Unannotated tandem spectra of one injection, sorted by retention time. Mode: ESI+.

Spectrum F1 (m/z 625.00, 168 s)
strong (>30%): 261.132 186.046 232.062
medium (5-30%): 115.055 144.080 120.080 198.090 177.096 275.111 136.075

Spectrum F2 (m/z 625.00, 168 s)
strong (>30%): 261.131 186.049 232.061 198.090
medium (5-30%): 275.111 144.080 120.080 174.055 177.096 115.055

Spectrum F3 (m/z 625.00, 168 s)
strong (>30%): 261.132 186.049 232.061 275.111
medium (5-30%): 198.091 174.056 144.080 307.105 177.096 120.080

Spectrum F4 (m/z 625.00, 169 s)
strong (>30%): 261.131 186.048 232.061 275.111
medium (5-30%): 136.068 144.079 174.055 198.090 177.096 307.104

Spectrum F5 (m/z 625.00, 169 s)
strong (>30%): 261.132 186.045
medium (5-30%): 232.061 136.067 275.111 144.080 162.042 177.096 120.080 281.100

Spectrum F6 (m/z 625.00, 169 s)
strong (>30%): 261.132 186.041
medium (5-30%): 136.068 144.080 177.096 120.080 262.135 279.171 128.052 275.111

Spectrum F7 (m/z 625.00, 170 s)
strong (>30%): 261.132 186.039
medium (5-30%): 144.081 279.171 262.135 136.072 177.095 128.052 120.080 115.055

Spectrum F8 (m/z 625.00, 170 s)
strong (>30%): 261.132
medium (5-30%): 186.038 144.080 262.135 279.171 120.080 177.096 136.075 128.052 115.054

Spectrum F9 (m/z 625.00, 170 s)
strong (>30%): 261.132
medium (5-30%): 186.038 144.081 262.135 279.171 120.080 115.054 136.076 128.053 177.096

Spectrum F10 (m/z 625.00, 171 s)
strong (>30%): 261.132
medium (5-30%): 186.038 144.081 262.135 279.171 136.077 120.081 115.055 263.139 143.074

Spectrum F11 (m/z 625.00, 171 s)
strong (>30%): 261.132 186.038 144.081
medium (5-30%): 279.171 263.140 120.080 115.055 136.076 128.053 118.065

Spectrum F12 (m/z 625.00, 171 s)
strong (>30%): 261.132 186.038 144.081 279.171 120.080 263.140 115.055
medium (5-30%): 91.055 118.065 136.076

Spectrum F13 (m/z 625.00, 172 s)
strong (>30%): 186.038 279.171 144.081 261.132 120.081
medium (5-30%): 281.149 146.096 115.054 114.092 177.096

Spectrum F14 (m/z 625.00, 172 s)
strong (>30%): 186.038 279.171 120.080
medium (5-30%): 146.097 281.149 114.092 128.052 177.096 144.081 115.055

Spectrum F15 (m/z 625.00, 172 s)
strong (>30%): 186.038 279.171 120.081
medium (5-30%): 281.148 146.096 114.092 128.053 393.248 280.173 177.096

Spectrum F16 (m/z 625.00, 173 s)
strong (>30%): 279.171 186.038 120.080 281.148 146.096
medium (5-30%): 114.092 128.052 280.172 393.247 177.095

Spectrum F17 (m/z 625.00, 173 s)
strong (>30%): 279.171 186.038 281.148 146.096
medium (5-30%): 120.081 114.092 280.173 393.247 128.052 177.096

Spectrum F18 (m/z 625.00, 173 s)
strong (>30%): 279.171 186.038 281.148 146.097
medium (5-30%): 114.092 120.081 393.248 280.174 233.165 128.053

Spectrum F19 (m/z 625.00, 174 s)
strong (>30%): 279.171 186.038 281.148
medium (5-30%): 146.097 120.081 114.092 280.173 393.248 233.165 128.053

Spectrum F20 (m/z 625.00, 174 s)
strong (>30%): 279.171 186.038
medium (5-30%): 146.097 120.081 280.174 281.149 393.247 233.165 128.052 114.092

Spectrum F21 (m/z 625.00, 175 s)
strong (>30%): 186.038 279.171
medium (5-30%): 146.097 280.174 120.081 128.052 233.165 187.041 393.248 115.055

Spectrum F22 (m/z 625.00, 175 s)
strong (>30%): 279.171 186.038 146.097
medium (5-30%): 280.173 120.081 233.165 128.052 393.247 115.054 187.041

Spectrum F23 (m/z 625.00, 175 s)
strong (>30%): 279.171 186.038 146.096
medium (5-30%): 280.174 120.081 233.165 393.247 128.053 192.102 115.054

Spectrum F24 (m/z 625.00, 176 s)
strong (>30%): 279.171 146.097
medium (5-30%): 186.038 280.174 120.081 233.165 393.247 192.102 129.069 118.065

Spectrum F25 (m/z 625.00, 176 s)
strong (>30%): 279.172 146.097
medium (5-30%): 280.174 233.166 120.081 186.038 393.248 192.103 129.070 118.065

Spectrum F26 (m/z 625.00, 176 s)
strong (>30%): 279.171 146.097
medium (5-30%): 280.174 233.165 120.081 393.247 192.102 186.038 129.070 118.065

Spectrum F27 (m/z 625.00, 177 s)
strong (>30%): 279.171 146.097
medium (5-30%): 280.174 233.165 120.081 393.247 192.102 118.065 129.070 115.055

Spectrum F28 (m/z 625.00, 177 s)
strong (>30%): 279.171 146.097
medium (5-30%): 280.174 233.165 120.081 393.247 192.102 115.054 129.070 118.065

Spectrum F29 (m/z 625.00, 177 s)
strong (>30%): 279.172 146.097
medium (5-30%): 280.174 233.165 120.081 192.102 115.055 393.247 118.065 129.070

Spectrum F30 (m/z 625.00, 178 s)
strong (>30%): 279.171 146.096
medium (5-30%): 280.173 233.165 120.081 115.054 192.102 393.247 118.065 129.070

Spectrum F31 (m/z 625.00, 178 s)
strong (>30%): 279.171 146.097
medium (5-30%): 280.174 120.081 233.165 192.103 115.054 118.065 393.247 129.069

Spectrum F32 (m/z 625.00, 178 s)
strong (>30%): 279.171 146.097
medium (5-30%): 280.174 120.081 233.165 192.103 118.065 129.070 146.061 393.247

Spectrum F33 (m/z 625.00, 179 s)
strong (>30%): 279.172 146.097
medium (5-30%): 280.174 120.081 233.165 192.102 281.152 118.065 129.070 114.092

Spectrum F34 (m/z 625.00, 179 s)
strong (>30%): 279.172 146.097
medium (5-30%): 280.174 120.081 233.165 281.151 114.092 192.102 129.070 118.065

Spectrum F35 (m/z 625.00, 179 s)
strong (>30%): 279.171 146.097
medium (5-30%): 280.174 233.165 120.081 281.150 114.092 192.103 107.050 129.070

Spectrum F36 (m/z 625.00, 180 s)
strong (>30%): 279.171 146.097
medium (5-30%): 280.174 233.165 120.081 107.050 192.102 281.152 114.092 129.070

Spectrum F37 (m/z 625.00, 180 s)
strong (>30%): 279.171 146.097
medium (5-30%): 280.174 233.165 120.081 107.050 192.102 129.070 146.061 118.065

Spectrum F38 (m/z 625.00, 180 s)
strong (>30%): 279.172 146.097
medium (5-30%): 280.174 107.050 233.165 120.081 192.102 129.069 118.065 146.061

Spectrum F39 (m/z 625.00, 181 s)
strong (>30%): 279.172 146.097
medium (5-30%): 280.174 233.165 120.081 107.050 192.102 118.065 129.069 146.061

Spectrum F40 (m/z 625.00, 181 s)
strong (>30%): 279.172 146.097
medium (5-30%): 280.174 233.165 120.081 107.050 192.102 129.070 118.065 146.061

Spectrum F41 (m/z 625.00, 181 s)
strong (>30%): 279.172 146.097
medium (5-30%): 280.174 233.165 120.081 192.102 129.070 118.065 393.248 146.061

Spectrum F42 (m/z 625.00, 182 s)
strong (>30%): 279.172
medium (5-30%): 146.097 280.175 233.165 120.081 192.102 129.070 146.061 118.065 393.247

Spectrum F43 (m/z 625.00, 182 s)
strong (>30%): 279.172 146.097
medium (5-30%): 280.174 233.165 120.081 192.102 129.070 146.061 118.065 174.092

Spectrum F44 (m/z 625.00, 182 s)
strong (>30%): 279.171
medium (5-30%): 146.097 233.165 280.174 120.081 192.102 129.070 146.061 305.158 174.092

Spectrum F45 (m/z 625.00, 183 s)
strong (>30%): 279.171
medium (5-30%): 146.097 233.165 280.173 120.081 192.102 305.158 129.070 118.065 146.061

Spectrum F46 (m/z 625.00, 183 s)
strong (>30%): 279.170
medium (5-30%): 146.097 280.173 233.165 120.081 305.158 192.102 129.070 118.066 174.091

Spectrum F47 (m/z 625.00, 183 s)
strong (>30%): 279.171
medium (5-30%): 146.097 280.174 233.165 120.081 305.158 192.102 129.070 106.066 118.065

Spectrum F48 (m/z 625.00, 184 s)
strong (>30%): 279.171
medium (5-30%): 146.097 233.165 280.173 120.081 305.157 192.102 129.070 118.065 106.065

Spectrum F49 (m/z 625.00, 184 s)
strong (>30%): 279.171 146.097
medium (5-30%): 233.165 120.081 280.174 305.157 192.102 129.070 118.065 174.092

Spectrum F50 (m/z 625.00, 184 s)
strong (>30%): 279.171 146.097
medium (5-30%): 233.165 120.081 280.173 192.102 305.157 129.070 174.092 118.065

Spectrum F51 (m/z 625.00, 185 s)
strong (>30%): 279.171
medium (5-30%): 146.096 280.174 233.165 120.081 192.102 305.157 129.070 118.066 174.091

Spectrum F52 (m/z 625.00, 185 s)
strong (>30%): 279.170
medium (5-30%): 146.097 280.174 233.165 120.081 305.157 192.102
weak (<5%): 129.070 174.092 118.065

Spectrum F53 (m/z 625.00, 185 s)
strong (>30%): 279.171
medium (5-30%): 146.097 280.173 305.157 233.165 120.081 192.102
weak (<5%): 129.070 106.066 174.092

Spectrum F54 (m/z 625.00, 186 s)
strong (>30%): 279.172 305.157 146.097
medium (5-30%): 280.174 233.165 106.066 120.081 77.039 192.102 393.247

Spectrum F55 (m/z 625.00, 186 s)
strong (>30%): 279.171 305.158 106.066
medium (5-30%): 146.096 77.039 393.247 120.081 280.174 79.055 233.165

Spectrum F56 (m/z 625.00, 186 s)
strong (>30%): 305.158 279.171 106.066 393.247
medium (5-30%): 77.039 120.081 79.055 146.097 124.076 306.162

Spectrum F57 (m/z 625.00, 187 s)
strong (>30%): 305.158 393.247
medium (5-30%): 106.066 279.171 120.081 77.039 306.162 177.096 79.055 319.138

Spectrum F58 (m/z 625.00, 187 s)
strong (>30%): 305.158 393.247
medium (5-30%): 120.081 358.270 306.161 106.065 114.092 319.137 279.170 177.096

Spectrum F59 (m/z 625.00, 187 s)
strong (>30%): 305.158 393.247
medium (5-30%): 358.270 319.137 120.080 306.162 114.092 184.074 177.095 394.250

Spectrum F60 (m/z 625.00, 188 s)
strong (>30%): 305.158 393.247
medium (5-30%): 319.137 358.270 120.081 114.092 306.161 394.250 220.134 238.145

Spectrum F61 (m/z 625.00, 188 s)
strong (>30%): 305.158 393.248
medium (5-30%): 319.137 120.081 306.161 358.271 114.092 394.251 220.134 238.145

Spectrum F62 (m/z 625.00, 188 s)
strong (>30%): 305.158 393.247
medium (5-30%): 306.161 120.081 319.137 394.250 114.091 184.074 220.134 238.144

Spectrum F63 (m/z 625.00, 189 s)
strong (>30%): 305.158 393.247
medium (5-30%): 306.161 394.251 120.081 114.092 156.077 184.074 110.071
weak (<5%): 177.096

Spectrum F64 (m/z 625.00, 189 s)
strong (>30%): 305.158 393.248
medium (5-30%): 306.161 394.251 156.077 110.071 578.236
weak (<5%): 120.080 114.092 184.074

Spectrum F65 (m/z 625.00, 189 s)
strong (>30%): 305.158 393.247
medium (5-30%): 156.077 578.236 306.161 110.071 394.250 150.079 120.080 114.091

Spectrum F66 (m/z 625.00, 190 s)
strong (>30%): 393.247 305.158
medium (5-30%): 156.077 578.236 110.071 394.250 150.078 306.162 387.224 120.080

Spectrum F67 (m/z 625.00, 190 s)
strong (>30%): 393.247
medium (5-30%): 305.158 156.077 394.250 110.071 578.236 150.078 227.176 114.092 120.081

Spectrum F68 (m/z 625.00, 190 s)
strong (>30%): 393.247
medium (5-30%): 394.251 156.077 110.071 227.176 114.092 578.237 358.271 305.158 120.081

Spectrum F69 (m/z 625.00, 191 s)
strong (>30%): 393.248
medium (5-30%): 394.251 156.077 110.071 358.270 114.092 227.176 120.081 177.096 91.055

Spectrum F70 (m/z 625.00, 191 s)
strong (>30%): 393.247
medium (5-30%): 156.078 394.250 358.270 110.071 114.092 120.081 177.096 227.175 91.054

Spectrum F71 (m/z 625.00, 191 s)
strong (>30%): 393.247
medium (5-30%): 156.077 358.270 110.070 120.080 177.095 394.249 114.092 380.215 91.054

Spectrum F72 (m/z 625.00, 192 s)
strong (>30%): 393.247 156.078 120.080 177.096 112.113 380.216 91.054 358.270
medium (5-30%): 114.092 110.070

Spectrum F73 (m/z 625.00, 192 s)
strong (>30%): 393.246 358.271 177.096 120.080 380.216 112.113 91.054 156.078 392.215 147.080

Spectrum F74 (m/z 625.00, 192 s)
strong (>30%): 358.270 393.246 177.095 380.215 91.055 120.081 392.215 156.079 184.074 147.080

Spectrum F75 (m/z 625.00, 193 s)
strong (>30%): 358.271 393.246 380.216 91.055 177.095 120.080 156.078 392.216 184.074 511.142

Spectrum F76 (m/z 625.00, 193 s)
strong (>30%): 380.216 393.245 358.270 177.096 156.079 91.055 455.118 120.080 392.216 511.143

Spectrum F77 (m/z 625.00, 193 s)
strong (>30%): 380.216 393.246 455.118 156.079 91.055 177.096 120.080 392.215 401.204 511.142

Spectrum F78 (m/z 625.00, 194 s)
strong (>30%): 380.215 393.244 392.216 455.118 156.079 91.055 177.096 511.142 417.234 120.081

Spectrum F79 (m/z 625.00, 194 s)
strong (>30%): 380.216 393.245 392.216 511.142 91.055 177.095 156.079 455.118 120.081 184.075

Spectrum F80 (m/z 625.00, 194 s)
strong (>30%): 511.142 393.245 392.215 380.215 91.055 177.096 156.078
medium (5-30%): 184.074 120.080 110.070

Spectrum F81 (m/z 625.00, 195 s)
strong (>30%): 511.142 393.245 392.215 380.215
medium (5-30%): 91.055 177.096 512.146 156.078 184.074 120.080

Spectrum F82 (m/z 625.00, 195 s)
strong (>30%): 511.142 393.245 380.215 392.215
medium (5-30%): 184.074 177.095 91.055 512.145 156.077 120.080

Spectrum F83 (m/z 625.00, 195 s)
strong (>30%): 511.142 393.246 380.215 184.074 392.216 91.055 177.094
medium (5-30%): 104.107 400.209 512.146

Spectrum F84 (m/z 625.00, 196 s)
strong (>30%): 393.246 184.074 380.215 511.142 392.215 104.107 91.054
medium (5-30%): 400.210 177.094 394.247

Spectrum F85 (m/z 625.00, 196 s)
strong (>30%): 393.247 184.074 380.216 392.216 91.055
medium (5-30%): 104.107 177.095 400.209 394.248 120.081

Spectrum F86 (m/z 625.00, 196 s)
strong (>30%): 393.247 184.074
medium (5-30%): 380.216 91.054 177.096 394.249 392.216 266.184 104.107 120.080

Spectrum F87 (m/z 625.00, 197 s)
strong (>30%): 393.247
medium (5-30%): 394.250 91.055 177.095 184.074 169.082 380.215 251.100 461.199 120.080

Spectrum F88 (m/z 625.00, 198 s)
strong (>30%): 393.247
medium (5-30%): 394.250 91.054 177.096 120.080 461.200 363.163 210.149 251.100 169.085

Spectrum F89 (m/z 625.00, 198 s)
strong (>30%): 393.247
medium (5-30%): 91.055 394.248 177.095 363.163 461.199 120.080 495.242 110.067 445.132

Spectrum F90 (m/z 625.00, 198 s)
strong (>30%): 393.247 91.055 461.200 177.095 363.163
medium (5-30%): 394.245 120.081 349.183 495.242 146.060

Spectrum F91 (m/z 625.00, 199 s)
strong (>30%): 91.054 461.199 177.095 363.163 349.183 393.246 120.081
medium (5-30%): 495.239 223.145 146.061

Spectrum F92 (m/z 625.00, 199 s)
strong (>30%): 461.200 91.054 349.183 363.163 177.095
medium (5-30%): 120.079 495.243 146.061 223.146 462.204

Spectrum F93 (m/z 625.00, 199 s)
strong (>30%): 461.200 349.184 91.055 363.164 177.095 457.113 425.144
medium (5-30%): 120.080 392.215 146.061

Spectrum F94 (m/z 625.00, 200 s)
strong (>30%): 349.183 461.200 91.055 363.163 457.113 392.215 177.095
medium (5-30%): 425.143 120.080 205.134

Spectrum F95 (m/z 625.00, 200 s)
strong (>30%): 349.184 392.215
medium (5-30%): 363.163 461.199 177.095 457.113 91.054 465.268 120.081 350.186

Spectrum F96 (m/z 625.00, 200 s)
strong (>30%): 349.184
medium (5-30%): 392.215 363.163 177.095 350.186 465.268 222.149 91.055 120.080 121.089

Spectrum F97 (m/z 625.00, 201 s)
strong (>30%): 349.184
medium (5-30%): 350.187 121.089 363.163 177.095 222.149 392.215 120.081 465.269 223.146

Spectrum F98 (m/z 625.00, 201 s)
strong (>30%): 349.184
medium (5-30%): 121.089 350.187 222.150 177.096 363.163 465.268 120.081 223.146 205.134

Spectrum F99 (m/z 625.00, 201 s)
strong (>30%): 349.184
medium (5-30%): 121.089 350.187 223.146 222.149 205.134 120.081 177.096 363.163 465.269

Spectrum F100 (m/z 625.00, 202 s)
strong (>30%): 349.184
medium (5-30%): 121.089 205.134 223.146 350.188 222.150 269.151 120.080 363.163 177.094

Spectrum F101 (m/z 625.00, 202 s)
strong (>30%): 349.184
medium (5-30%): 121.089 205.134 350.187 223.146 222.150 269.150 363.163 177.095 120.081

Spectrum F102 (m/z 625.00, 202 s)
strong (>30%): 349.184
medium (5-30%): 121.089 350.188 205.134 223.146 222.149 363.164 394.232 120.080 177.094

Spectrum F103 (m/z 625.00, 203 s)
strong (>30%): 349.184
medium (5-30%): 121.089 350.187 199.099 222.149 363.163 394.231 120.081 177.094 198.092

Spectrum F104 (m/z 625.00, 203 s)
strong (>30%): 349.184
medium (5-30%): 121.089 350.188 222.150 199.099 363.163 394.232 120.080 198.092 118.065

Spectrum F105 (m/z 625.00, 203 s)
strong (>30%): 349.184 121.089
medium (5-30%): 350.187 222.149 199.099 363.163 198.092 120.081 394.232 214.125

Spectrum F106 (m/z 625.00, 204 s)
strong (>30%): 349.184 121.089
medium (5-30%): 222.149 350.187 363.163 199.099 198.092 120.081 394.231 214.124

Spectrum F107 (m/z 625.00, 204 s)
strong (>30%): 349.184
medium (5-30%): 121.089 363.163 350.187 222.149 199.099 198.092 120.081 394.232 365.159

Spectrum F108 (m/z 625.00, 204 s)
strong (>30%): 349.184
medium (5-30%): 350.187 363.163 121.089 365.158 222.150 394.231
weak (<5%): 191.083 199.099 133.087

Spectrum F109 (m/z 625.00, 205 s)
strong (>30%): 349.184
medium (5-30%): 350.187 394.232 243.089 191.082 377.146 177.096 365.158
weak (<5%): 120.080 465.103

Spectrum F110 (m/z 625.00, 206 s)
strong (>30%): 349.184 394.231
medium (5-30%): 243.089 377.146 191.082 350.187 177.095 120.080 506.332 146.061

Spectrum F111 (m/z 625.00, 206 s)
strong (>30%): 394.232 349.184 243.089 377.147 191.082
medium (5-30%): 177.094 347.122 506.331 120.080 146.061

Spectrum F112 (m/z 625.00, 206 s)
strong (>30%): 394.231 191.082 347.122 243.089 377.147
medium (5-30%): 506.331 146.061 177.096 220.134 120.081

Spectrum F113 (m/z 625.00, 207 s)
strong (>30%): 394.232 191.082 347.122
medium (5-30%): 146.061 506.331 220.134 307.128 325.140 177.093 136.076

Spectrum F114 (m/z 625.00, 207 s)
strong (>30%): 394.231 191.082 347.121 220.134
medium (5-30%): 192.139 392.215 146.060 136.076 506.331 307.128

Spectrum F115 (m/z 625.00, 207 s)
strong (>30%): 394.231 191.082 347.122 392.215 192.139 220.134
medium (5-30%): 506.331 136.076 184.074 395.233

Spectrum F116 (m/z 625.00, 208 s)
strong (>30%): 394.232 392.215
medium (5-30%): 191.082 220.134 506.332 192.139 375.128 395.234 347.123 177.094

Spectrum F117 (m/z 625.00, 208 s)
strong (>30%): 394.232
medium (5-30%): 375.127 506.331 392.216 395.234 184.074 114.092 177.093 471.355 220.134

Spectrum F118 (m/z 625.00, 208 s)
strong (>30%): 394.232
medium (5-30%): 506.331 395.234 184.074 375.128 114.092 471.355 177.094 121.089 120.080

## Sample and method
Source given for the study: cover crops
Preparation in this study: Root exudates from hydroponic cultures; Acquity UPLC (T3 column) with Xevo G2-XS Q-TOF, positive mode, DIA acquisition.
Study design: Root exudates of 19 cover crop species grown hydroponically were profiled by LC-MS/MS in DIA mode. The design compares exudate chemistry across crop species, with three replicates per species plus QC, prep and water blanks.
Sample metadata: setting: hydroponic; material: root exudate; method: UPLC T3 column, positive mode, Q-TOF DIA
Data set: CoverCrop RootExudates LCMS/MS DIA
